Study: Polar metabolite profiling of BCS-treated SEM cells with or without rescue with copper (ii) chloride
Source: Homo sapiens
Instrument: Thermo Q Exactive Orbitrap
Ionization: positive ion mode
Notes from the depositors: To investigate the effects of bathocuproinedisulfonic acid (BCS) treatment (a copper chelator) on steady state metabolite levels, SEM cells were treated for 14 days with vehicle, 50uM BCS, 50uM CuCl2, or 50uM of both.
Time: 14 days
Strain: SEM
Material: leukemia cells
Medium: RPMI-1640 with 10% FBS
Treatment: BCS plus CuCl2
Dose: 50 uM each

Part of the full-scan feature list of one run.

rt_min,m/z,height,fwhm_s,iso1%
10.14,134.118,7.7e5,22,-
10.19,428.035,3.6e6,15,11
10.22,340.026,2.0e6,21,10
10.24,608.088,7.1e6,12,19
10.24,204.086,3.8e6,10,8
10.24,138.055,1.8e6,10,8
10.24,630.066,1.3e6,13,24
10.32,149.023,2.0e6,123,-
10.37,231.097,7.9e5,12,10
10.39,249.045,1.8e6,14,-
10.49,128.143,1.1e6,146,-
10.52,189.196,3.2e6,84,-
10.55,263.123,1.0e6,14,12
10.62,335.073,1.3e6,11,8
10.70,203.053,9.5e6,11,7
10.70,244.079,1.8e6,11,9
10.70,234.077,1.1e6,15,8
10.70,281.029,8.0e5,11,-
10.70,270.148,7.5e5,21,10
10.70,104.071,7.1e5,255,-
11.00,88.112,1.3e6,135,-
11.02,231.011,1.2e6,9,6
11.12,405.008,3.3e6,12,9
11.12,291.129,2.6e6,12,11
11.12,584.087,2.2e6,12,18
11.12,422.035,9.8e5,13,11
11.12,737.990,7.1e5,13,36
11.15,212.095,1.5e7,24,7
11.17,508.002,2.3e7,13,12
11.17,529.971,8.5e6,13,24
11.17,570.996,3.4e6,13,27
11.17,136.062,1.8e6,9,-
11.17,589.007,9.7e5,13,26
11.30,177.051,1.8e6,9,6
11.30,134.045,1.7e6,9,4
11.32,199.033,1.0e6,9,-
11.45,277.102,1.5e6,9,10
11.50,305.097,1.8e6,11,11
11.53,327.079,1.6e6,11,12
11.58,242.642,2.3e6,14,25
11.91,619.162,6.7e5,12,21
11.96,203.150,8.3e5,17,7
12.19,484.975,3.8e6,14,11
12.19,502.002,2.7e6,14,11
12.19,506.943,1.4e6,15,26
12.19,547.972,8.6e5,14,25
12.24,215.016,1.1e6,15,7
12.34,149.023,1.8e6,23,-
12.47,483.991,2.2e6,14,10
12.49,505.958,8.9e5,17,-
12.67,156.077,2.4e6,29,-
12.70,188.176,1.4e6,58,-
12.85,133.097,1.4e6,20,6
12.85,116.071,8.3e5,21,6
12.87,118.086,9.3e5,491,-
13.13,523.997,1.9e6,15,11
13.13,563.975,8.2e5,17,24
13.21,161.128,1.3e6,21,8
13.31,156.077,2.9e6,87,-
13.84,165.088,5.0e6,127,-
13.89,367.133,7.6e5,11,12
13.92,322.076,1.8e7,11,12
13.92,344.057,1.5e7,11,12
13.92,360.032,2.8e6,11,12
13.92,665.126,2.8e6,8,25
13.92,304.065,1.8e6,12,13
13.92,555.143,7.6e5,11,23
13.92,366.039,6.9e5,15,13
13.97,130.086,1.4e6,20,7
13.99,155.127,7.8e6,18,-
13.99,137.103,3.8e6,20,-
13.99,147.113,2.1e6,18,6
14.22,156.077,2.4e6,15,-
14.48,176.116,1.1e6,27,-
14.48,130.097,7.6e5,26,-
14.50,175.119,8.2e7,26,7
14.53,197.101,9.7e5,20,7
14.53,158.092,9.0e5,26,7
14.55,185.127,2.5e7,26,0
14.60,184.124,1.2e6,26,-
15.39,149.023,1.9e6,179,-
15.49,156.077,1.8e6,64,-
15.93,149.023,1.8e6,64,-
16.13,88.076,9.7e5,511,-
16.16,146.165,1.6e6,163,-
16.28,212.095,9.9e6,113,7
16.56,152.047,6.8e5,512,-
18.46,128.953,2.7e8,7,-
18.51,130.958,2.0e6,9,-
18.53,685.822,1.3e6,20,15
18.53,128.960,1.1e6,28,-
18.53,758.812,9.2e5,16,-
18.56,844.766,1.1e6,20,19
18.56,519.838,7.8e5,20,-
18.56,875.769,7.7e5,15,-
18.56,497.855,6.8e5,16,-
18.58,402.880,9.7e6,22,5
18.58,592.827,4.0e6,20,10
18.58,676.804,3.6e6,20,10
18.58,314.902,3.5e6,22,-
